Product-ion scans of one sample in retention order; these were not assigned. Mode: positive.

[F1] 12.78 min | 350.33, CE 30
-----
223.24 [10000]
155.82 [2986]
68.25 [2861]
130.33 [2732]
71.10 [2727]
50.01 [2708]
82.89 [2673]
68.25 [2651]
113.19 [2622]
65.49 [2593]
-----

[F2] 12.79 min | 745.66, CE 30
-----
301.49 [10000]
65.48 [3379]
427.44 [3252]
53.70 [2766]
65.31 [2749]
154.62 [2729]
81.98 [2703]
77.39 [2683]
91.40 [2605]
122.91 [2517]
-----

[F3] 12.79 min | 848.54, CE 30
-----
301.48 [10000]
688.65 [5840]
432.85 [5415]
85.15 [5381]
462.30 [5308]
240.09 [4897]
408.14 [4790]
244.82 [4763]
65.92 [4702]
229.46 [4631]
-----

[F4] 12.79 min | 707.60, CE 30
-----
301.48 [10000]
60.62 [6284]
497.33 [6284]
68.30 [5962]
65.57 [5898]
262.92 [5825]
337.28 [5688]
62.93 [5596]
454.04 [5479]
415.40 [5469]
-----

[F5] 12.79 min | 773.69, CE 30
-----
301.49 [10000]
71.17 [3479]
237.13 [3083]
734.03 [2961]
84.62 [2915]
63.06 [2793]
119.76 [2773]
68.33 [2769]
126.89 [2754]
68.28 [2734]
-----

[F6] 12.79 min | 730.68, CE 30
-----
301.48 [10000]
301.50 [7109]
174.59 [5986]
127.96 [5063]
199.67 [4966]
58.98 [4773]
66.11 [4585]
646.59 [4556]
58.53 [4526]
110.24 [4514]
-----

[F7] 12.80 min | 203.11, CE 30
-----
135.56 [10000]
63.00 [9941]
112.49 [9878]
74.19 [9697]
62.96 [9634]
65.57 [9170]
68.27 [9092]
97.47 [9058]
125.13 [8999]
68.31 [8926]
-----

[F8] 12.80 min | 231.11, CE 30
-----
222.09 [10000]
222.10 [4167]
81.73 [3091]
77.46 [2998]
102.38 [2996]
60.30 [2964]
58.44 [2869]
71.12 [2866]
213.71 [2759]
82.19 [2632]
-----

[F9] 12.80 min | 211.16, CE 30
-----
160.03 [10000]
65.32 [9722]
72.97 [9629]
74.64 [9160]
74.00 [9062]
83.45 [8984]
85.51 [8765]
57.70 [8677]
85.73 [8647]
84.57 [8218]
-----

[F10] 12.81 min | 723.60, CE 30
-----
221.11 [10000]
301.48 [3640]
71.20 [1830]
381.34 [1731]
63.06 [1729]
194.81 [1622]
142.37 [1587]
379.58 [1583]
721.51 [1553]
301.50 [1539]
-----

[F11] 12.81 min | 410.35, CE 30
-----
301.50 [10000]
220.21 [6279]
158.33 [6240]
244.50 [6167]
91.33 [6157]
70.18 [5977]
94.45 [5693]
120.16 [5688]
97.00 [5674]
95.43 [5669]
-----

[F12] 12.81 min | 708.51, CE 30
-----
220.91 [10000]
301.50 [2219]
220.89 [1871]
307.75 [1675]
411.82 [1515]
160.26 [1509]
60.14 [1505]
53.84 [1493]
261.23 [1455]
468.43 [1447]
-----

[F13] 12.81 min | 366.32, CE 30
-----
301.49 [10000]
63.01 [4097]
69.89 [3228]
320.08 [2915]
217.84 [2908]
97.51 [2888]
177.26 [2886]
84.58 [2793]
76.31 [2759]
54.33 [2710]
-----

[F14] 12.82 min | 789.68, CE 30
-----
221.69 [10000]
301.49 [3264]
65.55 [2170]
567.13 [1963]
172.23 [1652]
80.86 [1613]
56.24 [1536]
64.53 [1525]
134.70 [1479]
65.63 [1434]
-----

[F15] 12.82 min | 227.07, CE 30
-----
225.25 [10000]
71.13 [6470]
80.88 [6455]
97.92 [5845]
68.33 [5679]
72.49 [5430]
153.87 [5234]
111.86 [5034]
88.75 [4971]
55.37 [4885]
-----

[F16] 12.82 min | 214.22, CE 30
-----
102.10 [10000]
68.37 [9014]
78.34 [8921]
68.21 [8447]
63.07 [8354]
71.19 [7935]
68.35 [7744]
65.62 [7446]
129.36 [7148]
139.62 [7144]
-----

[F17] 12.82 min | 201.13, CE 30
-----
102.10 [10000]
63.01 [9785]
77.42 [9229]
128.48 [8628]
115.93 [8472]
101.80 [8120]
102.78 [7998]
56.13 [7983]
87.40 [7969]
88.57 [7646]
-----

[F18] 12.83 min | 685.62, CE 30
-----
224.93 [10000]
301.48 [5752]
644.90 [5713]
123.02 [5405]
325.46 [5273]
197.61 [5151]
160.05 [5146]
92.74 [5142]
442.67 [5142]
63.55 [5107]
-----

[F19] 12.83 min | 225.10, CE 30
-----
222.61 [10000]
222.62 [7681]
68.19 [6470]
65.58 [5723]
102.35 [5527]
74.19 [5225]
181.89 [5063]
65.51 [5015]
75.75 [5005]
167.92 [4968]
-----

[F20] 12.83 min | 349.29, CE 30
-----
221.12 [10000]
221.14 [3782]
301.48 [3408]
257.56 [2783]
62.97 [2578]
102.09 [2551]
209.90 [2456]
212.11 [2333]
88.57 [2269]
65.10 [2255]
-----

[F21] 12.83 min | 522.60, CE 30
-----
301.50 [10000]
301.48 [6245]
65.65 [5239]
473.97 [5054]
338.91 [5020]
68.38 [4990]
103.77 [4622]
63.13 [4529]
53.42 [4473]
57.78 [4429]
-----

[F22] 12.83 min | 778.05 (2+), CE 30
-----
301.48 [10000]
301.50 [7383]
448.59 [5469]
186.27 [4656]
131.38 [4470]
777.68 [4424]
485.87 [4333]
1295.38 [4309]
120.44 [4204]
1358.02 [4094]
-----

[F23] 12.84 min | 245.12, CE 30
-----
224.24 [10000]
162.80 [5186]
62.90 [5059]
150.41 [5000]
102.09 [4934]
216.45 [4771]
57.67 [4597]
57.84 [4592]
68.17 [4470]
99.17 [4463]
-----

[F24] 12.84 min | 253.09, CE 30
-----
62.86 [10000]
80.80 [9810]
107.43 [9390]
96.16 [9380]
133.95 [9360]
105.81 [9331]
128.41 [8765]
234.28 [8223]
77.31 [8213]
52.00 [8086]
-----

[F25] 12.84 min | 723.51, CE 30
-----
225.41 [10000]
225.42 [6729]
62.89 [6626]
65.38 [6099]
418.97 [5835]
65.44 [5811]
80.58 [5811]
426.53 [5576]
68.06 [5532]
70.98 [5444]
-----

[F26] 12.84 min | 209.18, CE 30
-----
77.24 [10000]
62.86 [9868]
70.94 [9810]
187.95 [9551]
70.56 [9365]
92.69 [9282]
60.48 [8755]
121.74 [8516]
65.42 [8286]
68.09 [8125]
-----

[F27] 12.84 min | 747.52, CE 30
-----
301.49 [10000]
63.36 [5532]
301.48 [5405]
153.40 [4836]
63.46 [4680]
430.92 [4624]
142.61 [4587]
57.35 [4573]
173.39 [4448]
93.14 [4424]
-----

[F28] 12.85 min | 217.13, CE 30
-----
67.69 [10000]
64.98 [8911]
64.86 [8340]
62.33 [8262]
73.61 [7729]
76.88 [7104]
105.92 [7070]
86.25 [6680]
81.48 [6377]
-----

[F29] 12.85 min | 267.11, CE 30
-----
224.57 [10000]
67.60 [5527]
64.88 [5283]
68.00 [4124]
70.45 [4026]
76.71 [3899]
70.52 [3652]
70.40 [3616]
76.72 [3606]
104.73 [3586]
-----

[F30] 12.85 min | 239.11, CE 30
-----
62.33 [10000]
174.59 [9360]
70.46 [9043]
90.35 [8604]
73.47 [8398]
67.52 [8359]
64.93 [7783]
135.38 [7681]
83.71 [7554]
153.13 [7554]
-----

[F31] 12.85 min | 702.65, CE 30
-----
301.49 [10000]
67.71 [3633]
469.06 [3572]
543.34 [3506]
70.45 [3369]
112.81 [3311]
260.64 [3157]
67.90 [3130]
102.78 [3093]
81.88 [3052]
-----

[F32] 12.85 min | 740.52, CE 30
-----
301.49 [10000]
60.74 [4890]
63.14 [4827]
214.62 [4363]
56.32 [4226]
64.55 [4028]
81.95 [4028]
88.65 [3967]
79.14 [3933]
68.12 [3901]
-----

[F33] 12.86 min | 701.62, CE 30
-----
301.50 [10000]
301.48 [9683]
84.15 [5498]
302.16 [5488]
68.20 [5425]
84.62 [5396]
68.22 [5161]
68.24 [5049]
68.15 [4839]
97.62 [4746]
-----

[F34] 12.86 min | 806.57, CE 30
-----
221.13 [10000]
301.49 [3438]
68.33 [1548]
74.21 [1484]
71.19 [1475]
442.08 [1471]
495.15 [1471]
307.20 [1443]
341.77 [1412]
68.36 [1405]
-----

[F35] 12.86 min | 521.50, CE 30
-----
301.48 [10000]
301.50 [8174]
83.19 [6069]
243.61 [6016]
71.41 [6011]
63.39 [5962]
128.84 [5806]
68.54 [5771]
71.32 [5576]
315.27 [5498]
-----

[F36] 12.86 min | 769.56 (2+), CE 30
-----
301.49 [10000]
142.79 [4116]
538.52 [3521]
450.99 [3430]
184.39 [3374]
544.22 [3369]
195.89 [3208]
337.64 [3083]
199.63 [3059]
165.09 [2859]
-----

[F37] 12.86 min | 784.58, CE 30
-----
301.50 [10000]
68.57 [4341]
711.29 [3809]
68.53 [3799]
459.64 [3730]
154.12 [3718]
285.68 [3564]
380.80 [3560]
311.06 [3547]
396.41 [3542]
-----

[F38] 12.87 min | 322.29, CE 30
-----
222.97 [10000]
221.91 [3286]
206.63 [3237]
69.04 [3210]
63.69 [2932]
66.30 [2861]
244.91 [2795]
85.61 [2739]
74.85 [2708]
168.53 [2683]
-----

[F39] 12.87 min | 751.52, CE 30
-----
301.48 [10000]
65.45 [6147]
194.79 [6030]
301.50 [5864]
164.41 [5420]
65.52 [5107]
264.85 [5024]
150.60 [4866]
65.50 [4856]
62.96 [4800]
-----

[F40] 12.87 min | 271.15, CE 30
-----
70.95 [10000]
191.89 [9556]
71.01 [9014]
126.17 [8560]
52.78 [8174]
205.69 [8105]
78.38 [8047]
133.50 [7998]
77.31 [7822]
92.57 [7593]
-----

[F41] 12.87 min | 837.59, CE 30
-----
301.49 [10000]
121.94 [3328]
172.82 [3254]
764.14 [3079]
211.73 [3057]
115.53 [3052]
315.84 [3037]
240.42 [2998]
74.69 [2986]
209.41 [2976]
-----

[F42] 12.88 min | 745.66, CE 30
-----
224.07 [10000]
92.72 [3447]
686.72 [3333]
323.29 [3220]
99.33 [3123]
69.18 [3101]
65.58 [3057]
136.41 [2949]
269.16 [2888]
219.32 [2734]
-----

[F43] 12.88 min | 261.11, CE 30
-----
223.24 [10000]
121.88 [2620]
55.55 [2581]
130.58 [2394]
61.65 [2356]
63.00 [2316]
88.63 [2241]
114.39 [2162]
88.55 [2102]
84.22 [2073]
-----

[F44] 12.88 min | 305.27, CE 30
-----
301.48 [10000]
151.99 [3994]
254.86 [3699]
77.30 [3608]
80.82 [3596]
65.28 [3210]
235.91 [3135]
154.23 [3110]
71.04 [3066]
56.49 [3000]
-----

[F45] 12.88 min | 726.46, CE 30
-----
301.50 [10000]
63.44 [6919]
330.28 [6641]
56.59 [6455]
61.04 [6348]
546.44 [6162]
264.19 [6001]
135.97 [5874]
68.64 [5840]
81.73 [5820]
-----

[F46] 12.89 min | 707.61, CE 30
-----
225.61 [10000]
68.22 [5215]
150.75 [5068]
64.83 [4866]
570.68 [4775]
60.54 [4697]
66.96 [4641]
333.13 [4558]
104.70 [4517]
89.98 [4485]
-----

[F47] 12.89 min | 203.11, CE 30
-----
181.69 [10000]
193.07 [9980]
65.47 [9146]
71.08 [8711]
65.50 [8687]
62.93 [8589]
136.76 [8501]
131.14 [8208]
160.09 [8169]
55.89 [7910]
-----

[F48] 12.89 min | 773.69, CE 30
-----
301.49 [10000]
730.25 [4097]
54.01 [3713]
355.27 [3665]
68.96 [3533]
61.46 [3491]
188.12 [3430]
75.59 [3406]
220.94 [3391]
182.66 [3379]
-----

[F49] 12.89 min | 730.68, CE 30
-----
222.60 [10000]
84.14 [2927]
126.27 [2803]
68.18 [2722]
71.06 [2561]
65.53 [2507]
508.15 [2400]
371.03 [2396]
398.66 [2362]
111.98 [2358]
-----

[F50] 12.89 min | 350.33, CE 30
-----
222.59 [10000]
301.49 [3584]
63.48 [3176]
68.71 [3118]
74.75 [3115]
66.13 [3054]
163.14 [2861]
227.61 [2708]
284.93 [2622]
85.19 [2595]
-----

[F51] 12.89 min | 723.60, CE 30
-----
224.77 [10000]
224.78 [9780]
369.26 [5234]
130.87 [5166]
258.91 [5083]
347.40 [4897]
358.37 [4895]
241.05 [4873]
462.44 [4780]
203.60 [4751]
-----

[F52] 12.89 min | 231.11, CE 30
-----
222.10 [10000]
77.35 [3000]
70.64 [2744]
71.27 [2622]
63.08 [2539]
69.94 [2515]
65.48 [2474]
74.25 [2457]
63.05 [2418]
58.94 [2345]
-----

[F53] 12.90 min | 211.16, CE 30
-----
99.55 [10000]
68.16 [9199]
80.42 [7090]
70.98 [6909]
68.15 [6665]
59.09 [6509]
94.04 [6372]
87.46 [6328]
52.71 [6143]
60.50 [6035]
-----

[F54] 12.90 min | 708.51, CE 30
-----
221.93 [10000]
301.49 [5107]
65.56 [3101]
71.13 [2944]
100.79 [2637]
148.45 [2612]
95.24 [2588]
93.50 [2551]
189.82 [2493]
65.60 [2484]
-----

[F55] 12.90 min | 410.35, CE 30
-----
224.28 [10000]
224.30 [5884]
301.49 [5830]
62.97 [5537]
182.74 [5269]
364.85 [5254]
191.56 [5186]
68.00 [5049]
80.66 [4924]
321.31 [4858]
-----

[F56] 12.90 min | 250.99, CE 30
-----
224.57 [10000]
77.22 [4023]
95.75 [3794]
74.07 [3787]
68.17 [3503]
68.15 [3477]
68.04 [3354]
68.13 [3303]
89.46 [3289]
74.21 [3281]
-----

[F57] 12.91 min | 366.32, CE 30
-----
221.69 [10000]
301.49 [3423]
221.68 [2634]
68.33 [2468]
266.03 [2351]
68.48 [2260]
254.70 [2222]
50.63 [2184]
111.19 [2141]
68.32 [2072]
-----

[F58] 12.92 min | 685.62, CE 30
-----
301.48 [10000]
63.00 [5400]
107.71 [5190]
245.93 [5010]
159.78 [4973]
473.96 [4954]
223.12 [4756]
65.56 [4707]
55.32 [4646]
71.33 [4626]
-----

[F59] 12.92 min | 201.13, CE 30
-----
63.74 [10000]
118.48 [9771]
68.15 [9736]
180.34 [9648]
185.67 [9570]
138.22 [9180]
118.86 [9028]
102.38 [8794]
56.01 [8608]
65.46 [8169]
-----

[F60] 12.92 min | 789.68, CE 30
-----
222.70 [10000]
301.49 [7578]
222.68 [7471]
626.54 [4368]
144.90 [4177]
325.78 [3943]
60.58 [3884]
60.52 [3862]
114.14 [3792]
734.51 [3792]
-----

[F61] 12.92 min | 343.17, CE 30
-----
222.68 [10000]
301.48 [4312]
68.78 [3110]
63.53 [3083]
288.32 [2959]
61.17 [2693]
61.55 [2576]
67.24 [2566]
63.50 [2561]
78.23 [2505]
-----

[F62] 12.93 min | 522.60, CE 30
-----
224.43 [10000]
67.69 [3857]
73.50 [3342]
64.97 [3171]
457.10 [3137]
70.39 [3130]
97.96 [3079]
62.37 [3054]
60.53 [3015]
214.36 [2996]
-----

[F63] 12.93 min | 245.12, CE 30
-----
224.94 [10000]
70.46 [8623]
73.49 [8604]
67.57 [8140]
62.37 [7939]
64.89 [7744]
194.54 [7534]
147.11 [7524]
202.35 [7466]
62.41 [7456]
-----

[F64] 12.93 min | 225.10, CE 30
-----
222.91 [10000]
159.81 [3181]
87.71 [2896]
62.43 [2876]
183.27 [2778]
89.92 [2756]
86.03 [2754]
55.94 [2676]
101.70 [2676]
62.46 [2627]
-----

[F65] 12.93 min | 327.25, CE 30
-----
301.48 [10000]
70.44 [4951]
205.52 [4673]
195.66 [4558]
87.95 [4231]
236.97 [4204]
96.82 [4160]
194.81 [4153]
58.22 [4045]
141.51 [4009]
-----

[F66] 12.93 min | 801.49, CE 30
-----
301.48 [10000]
301.50 [7471]
688.55 [4932]
63.12 [4910]
68.42 [4216]
132.57 [4214]
389.26 [4133]
84.86 [4128]
108.06 [4019]
74.96 [3950]
-----

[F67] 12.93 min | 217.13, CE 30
-----
70.99 [10000]
164.03 [9360]
68.12 [9341]
92.68 [9048]
209.59 [8960]
74.03 [8486]
65.45 [7729]
65.37 [7715]
62.80 [7183]
60.47 [7065]
-----

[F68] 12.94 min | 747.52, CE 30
-----
223.94 [10000]
301.49 [4692]
251.09 [4663]
292.78 [4001]
490.88 [3965]
73.98 [3945]
65.37 [3853]
673.17 [3813]
150.09 [3796]
241.13 [3779]
-----

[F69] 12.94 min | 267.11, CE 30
-----
224.24 [10000]
70.94 [4082]
73.90 [4072]
258.57 [3982]
210.98 [3862]
88.42 [3787]
56.07 [3701]
77.40 [3638]
148.62 [3589]
237.02 [3555]
-----

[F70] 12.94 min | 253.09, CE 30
-----
62.90 [10000]
195.67 [10000]
212.12 [9922]
52.44 [9917]
85.16 [9834]
51.57 [9556]
100.78 [9287]
58.87 [9277]
171.15 [9155]
60.50 [9106]
-----

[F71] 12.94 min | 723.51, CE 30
-----
301.49 [10000]
56.62 [3418]
78.18 [3376]
120.33 [3308]
85.22 [3237]
164.47 [3193]
221.91 [3044]
138.82 [2920]
80.65 [2913]
85.57 [2893]
-----

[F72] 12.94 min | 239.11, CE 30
-----
225.40 [10000]
225.42 [6782]
88.54 [6494]
227.37 [6382]
77.41 [5786]
158.47 [5249]
101.05 [4951]
219.14 [4937]
129.39 [4932]
65.41 [4868]
-----

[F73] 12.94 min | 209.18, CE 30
-----
66.91 [10000]
62.95 [9810]
68.23 [8809]
71.08 [8530]
81.36 [8486]
174.29 [8330]
68.22 [8257]
68.21 [8037]
154.92 [7539]
65.48 [7437]
-----

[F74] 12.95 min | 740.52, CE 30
-----
220.90 [10000]
301.50 [2230]
68.29 [1802]
150.53 [1763]
63.15 [1724]
68.20 [1704]
84.77 [1649]
71.22 [1591]
149.63 [1562]
63.71 [1560]
-----

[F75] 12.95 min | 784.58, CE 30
-----
301.49 [10000]
120.76 [4373]
120.97 [4316]
220.05 [4172]
401.49 [4045]
621.08 [3826]
65.70 [3682]
278.45 [3635]
68.27 [3618]
99.69 [3613]
-----

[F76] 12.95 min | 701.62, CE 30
-----
301.50 [10000]
627.76 [5010]
86.48 [4648]
92.87 [4639]
189.92 [4541]
59.91 [4297]
686.27 [4229]
435.61 [4062]
71.14 [3928]
68.56 [3916]
-----

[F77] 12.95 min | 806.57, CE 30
-----
225.64 [10000]
97.57 [6460]
319.78 [5054]
68.27 [4946]
185.05 [4758]
665.80 [4670]
71.08 [4534]
71.10 [4502]
174.53 [4456]
68.23 [4409]
-----

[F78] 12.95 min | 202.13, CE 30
-----
168.61 [10000]
68.25 [9746]
69.37 [9688]
60.62 [9556]
65.61 [9482]
142.68 [9478]
130.32 [9277]
159.56 [9224]
63.66 [9116]
65.59 [8857]
-----

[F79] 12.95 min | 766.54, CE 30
-----
301.49 [10000]
63.49 [4590]
377.12 [4429]
691.01 [4360]
251.09 [4336]
115.25 [4297]
119.34 [4294]
209.56 [4133]
146.19 [4116]
259.47 [4106]
-----

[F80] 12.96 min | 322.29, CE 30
-----
224.86 [10000]
224.85 [8540]
195.77 [5742]
84.37 [5625]
276.92 [5601]
73.95 [5288]
77.27 [5264]
50.54 [5210]
190.60 [5205]
52.11 [5171]
-----

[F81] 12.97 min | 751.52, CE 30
-----
301.49 [10000]
65.44 [3562]
195.85 [3425]
74.08 [3391]
65.42 [3364]
107.28 [3193]
172.74 [3167]
63.05 [3149]
68.17 [3145]
106.87 [3071]
-----

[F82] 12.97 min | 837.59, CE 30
-----
301.49 [10000]
652.53 [3394]
204.32 [3098]
584.79 [2959]
225.11 [2935]
117.35 [2874]
95.07 [2854]
165.93 [2759]
446.32 [2747]
588.71 [2690]
-----

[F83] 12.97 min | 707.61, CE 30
-----
301.49 [10000]
63.00 [3816]
60.57 [3723]
92.90 [3618]
63.01 [3582]
170.79 [3315]
88.54 [3245]
78.18 [3228]
71.08 [3203]
58.69 [3130]
-----

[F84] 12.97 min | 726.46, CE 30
-----
224.06 [10000]
119.54 [3931]
65.45 [3743]
91.90 [3525]
81.73 [3311]
301.49 [3308]
62.88 [3271]
308.96 [3206]
451.59 [3145]
206.91 [3137]
-----

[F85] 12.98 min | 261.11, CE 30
-----
223.24 [10000]
65.42 [2788]
169.06 [2786]
205.33 [2529]
85.95 [2510]
88.42 [2500]
235.04 [2416]
209.11 [2394]
102.17 [2368]
212.22 [2360]
-----

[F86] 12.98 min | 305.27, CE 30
-----
225.26 [10000]
68.08 [6074]
62.85 [5942]
284.93 [5190]
109.24 [5132]
301.49 [4949]
62.77 [4744]
152.88 [4631]
165.95 [4480]
139.66 [4456]
-----

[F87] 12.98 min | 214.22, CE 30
-----
65.94 [10000]
63.45 [9780]
103.90 [9468]
52.11 [9434]
93.71 [9272]
202.07 [8882]
193.17 [8706]
50.95 [8481]
71.16 [8472]
62.82 [8408]
-----

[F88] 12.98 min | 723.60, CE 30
-----
225.61 [10000]
65.43 [5947]
71.09 [5615]
68.17 [5454]
80.83 [5439]
62.93 [5342]
360.69 [5283]
546.99 [5278]
147.37 [5195]
68.17 [5190]
-----

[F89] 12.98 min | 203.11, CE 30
-----
68.30 [10000]
108.72 [9009]
93.89 [8896]
93.04 [8716]
71.01 [8608]
113.12 [8525]
81.73 [8486]
93.95 [8486]
91.36 [8438]
53.42 [8296]
-----

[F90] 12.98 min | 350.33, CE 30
-----
222.77 [10000]
65.44 [3225]
121.35 [3140]
59.43 [3125]
187.25 [3091]
143.33 [3083]
68.11 [3079]
67.47 [3064]
93.87 [2893]
66.22 [2815]
-----

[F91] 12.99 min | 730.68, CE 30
-----
301.48 [10000]
619.60 [5073]
301.50 [4856]
169.55 [4585]
58.62 [4419]
348.32 [4368]
68.73 [4316]
250.81 [4104]
201.87 [3979]
262.50 [3953]
-----

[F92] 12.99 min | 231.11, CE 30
-----
225.34 [10000]
68.11 [9380]
225.35 [9263]
91.06 [8481]
70.97 [8008]
65.41 [7744]
77.29 [7593]
222.88 [7446]
100.07 [7285]
117.01 [7275]
-----

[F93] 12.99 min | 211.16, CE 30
-----
59.80 [10000]
81.06 [9595]
68.13 [9121]
62.95 [9072]
189.39 [8979]
133.20 [8887]
74.14 [8813]
57.31 [8467]
93.08 [8159]
103.38 [7871]
-----

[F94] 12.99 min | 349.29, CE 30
-----
222.59 [10000]
222.61 [6655]
63.42 [4023]
301.49 [3955]
65.96 [3511]
90.90 [3472]
192.52 [3369]
77.64 [3320]
178.26 [3289]
147.13 [3245]
-----

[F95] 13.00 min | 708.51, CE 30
-----
224.56 [10000]
301.49 [9019]
224.58 [7554]
127.55 [6582]
284.85 [6362]
398.62 [6348]
152.53 [5972]
134.27 [5845]
564.17 [5806]
113.01 [5747]
-----

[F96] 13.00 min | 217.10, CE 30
-----
65.52 [10000]
74.15 [9980]
71.03 [9941]
74.15 [8999]
115.25 [8828]
97.78 [8750]
156.38 [8750]
102.09 [8730]
81.02 [8555]
68.18 [8306]
-----

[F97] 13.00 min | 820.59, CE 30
-----
301.49 [10000]
408.34 [4316]
620.94 [4312]
267.97 [4272]
63.53 [4255]
122.35 [4023]
74.74 [3994]
66.10 [3958]
218.41 [3899]
57.70 [3835]
-----

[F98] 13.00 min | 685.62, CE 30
-----
222.40 [10000]
301.49 [2793]
124.98 [2217]
304.66 [2178]
150.52 [2052]
108.72 [2036]
115.24 [1997]
637.24 [1986]
71.12 [1979]
68.66 [1926]
-----

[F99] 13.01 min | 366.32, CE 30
-----
224.93 [10000]
68.22 [4666]
65.43 [3997]
135.11 [3921]
102.35 [3877]
65.54 [3860]
88.26 [3850]
68.11 [3845]
65.56 [3792]
73.08 [3718]
-----

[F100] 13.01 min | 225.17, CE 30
-----
221.69 [10000]
221.68 [5200]
74.15 [3298]
68.19 [3264]
90.50 [3210]
60.56 [3198]
187.78 [3064]
71.06 [3040]
106.78 [3022]
66.84 [2700]
-----

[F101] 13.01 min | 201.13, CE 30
-----
146.37 [10000]
73.57 [9355]
70.51 [9092]
70.50 [8872]
114.63 [8667]
65.00 [8359]
135.64 [8232]
100.86 [7876]
64.99 [7822]
67.51 [7769]
-----

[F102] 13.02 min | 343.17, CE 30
-----
221.11 [10000]
221.10 [5127]
301.49 [3877]
246.00 [2340]
190.78 [2251]
201.66 [2236]
162.27 [2231]
275.24 [2208]
245.41 [2124]
53.01 [2032]
-----

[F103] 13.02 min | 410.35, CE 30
-----
221.93 [10000]
68.51 [2319]
54.30 [2240]
68.49 [2205]
203.88 [2128]
57.91 [2124]
97.51 [2113]
102.88 [2080]
63.23 [2037]
289.24 [2025]
-----

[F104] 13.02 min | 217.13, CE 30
-----
62.82 [10000]
65.39 [8472]
175.08 [8330]
132.34 [8110]
97.13 [8018]
135.90 [7891]
92.71 [7744]
52.46 [7725]
95.50 [7217]
51.40 [6738]
-----

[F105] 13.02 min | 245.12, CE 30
-----
224.94 [10000]
70.94 [5659]
68.10 [5024]
133.57 [4731]
193.11 [4644]
77.20 [4604]
54.03 [4573]
109.90 [4509]
74.07 [4451]
207.73 [4363]
-----

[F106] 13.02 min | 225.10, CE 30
-----
221.12 [10000]
221.14 [6636]
60.89 [2551]
88.57 [2446]
71.04 [2445]
62.87 [2360]
71.09 [2197]
180.56 [2186]
137.15 [2151]
63.10 [2147]
-----

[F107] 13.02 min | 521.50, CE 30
-----
222.91 [10000]
301.49 [3528]
140.75 [2727]
439.63 [2527]
53.41 [2422]
62.91 [2386]
504.99 [2345]
61.29 [2273]
65.29 [2203]
228.88 [2157]
-----

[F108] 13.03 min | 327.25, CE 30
-----
222.89 [10000]
222.91 [8672]
63.96 [4658]
66.06 [4646]
93.71 [4641]
73.77 [4563]
68.81 [4551]
161.16 [4414]
135.90 [4292]
68.70 [4202]
-----

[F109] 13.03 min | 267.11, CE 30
-----
224.24 [10000]
65.10 [5664]
62.95 [5547]
71.12 [5229]
68.31 [5210]
65.47 [5200]
71.17 [4944]
230.30 [4868]
240.35 [4756]
65.59 [4746]
-----

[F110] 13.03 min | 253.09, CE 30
-----
68.19 [10000]
139.11 [9614]
62.90 [9575]
79.75 [9243]
68.09 [9170]
91.07 [8945]
174.26 [8896]
65.42 [8486]
77.32 [8452]
67.86 [8389]
-----

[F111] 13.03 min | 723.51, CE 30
-----
301.48 [10000]
445.51 [3950]
79.47 [3857]
68.13 [3745]
74.55 [3557]
58.21 [3516]
192.17 [3516]
237.02 [3428]
571.49 [3403]
222.03 [3286]
-----

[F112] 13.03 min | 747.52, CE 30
-----
301.50 [10000]
301.48 [6465]
65.99 [5962]
115.21 [5298]
729.26 [5186]
332.32 [5068]
150.58 [4980]
63.43 [4954]
409.98 [4939]
425.65 [4868]
-----

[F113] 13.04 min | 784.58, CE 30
-----
224.57 [10000]
65.55 [4617]
124.38 [4380]
301.48 [4229]
554.97 [4099]
171.19 [4028]
65.63 [3892]
102.58 [3877]
238.85 [3860]
181.43 [3843]
-----

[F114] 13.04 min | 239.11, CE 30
-----
135.72 [10000]
68.22 [8882]
80.91 [8604]
81.16 [8394]
68.30 [8037]
74.14 [7979]
89.90 [7939]
135.61 [7783]
179.96 [7622]
167.65 [6914]
-----

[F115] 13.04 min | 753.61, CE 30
-----
225.41 [10000]
68.18 [6343]
65.46 [6025]
131.97 [5938]
372.47 [5815]
529.98 [5737]
304.02 [5654]
65.43 [5605]
91.10 [5581]
231.46 [5532]
-----

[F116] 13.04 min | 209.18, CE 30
-----
68.24 [10000]
71.06 [9077]
151.03 [8735]
65.55 [8633]
68.28 [8579]
68.28 [8467]
97.50 [8232]
118.39 [7837]
148.01 [7695]
102.49 [7534]
-----

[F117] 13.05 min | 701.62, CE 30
-----
301.49 [10000]
442.96 [4248]
80.93 [4153]
105.56 [4062]
132.26 [4014]
80.77 [3997]
257.76 [3801]
68.17 [3796]
62.87 [3708]
84.05 [3691]
-----

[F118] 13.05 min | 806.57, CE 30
-----
225.64 [10000]
65.40 [5264]
759.40 [4680]
283.21 [4622]
170.01 [4460]
68.22 [4221]
91.06 [4214]
145.36 [4214]
74.24 [4033]
608.54 [3938]
-----

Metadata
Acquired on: Thermo Q Exactive HF-X Orbitrap
Study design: Lipidomics of plasma lipoprotein fractions separated by size exclusion chromatography from transgenic mice carrying human PNPLA3 I148M or wild-type PNPLA3. The aim is to compare triglyceride abundance across VLDL fractions to assess VLDL secretion differences.
Sample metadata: method: reversed phase C30, polarity switching; run type: pooled QC; material: Blood (plasma); sample source: Plasma VLDL Fraction; sec fraction: QC Pool
Project: Lipidomics characterization from plasma VLDL fractions isolated from human PNPLA3 wild type and human PNPLA3(I148M) knock in mice.
Accession: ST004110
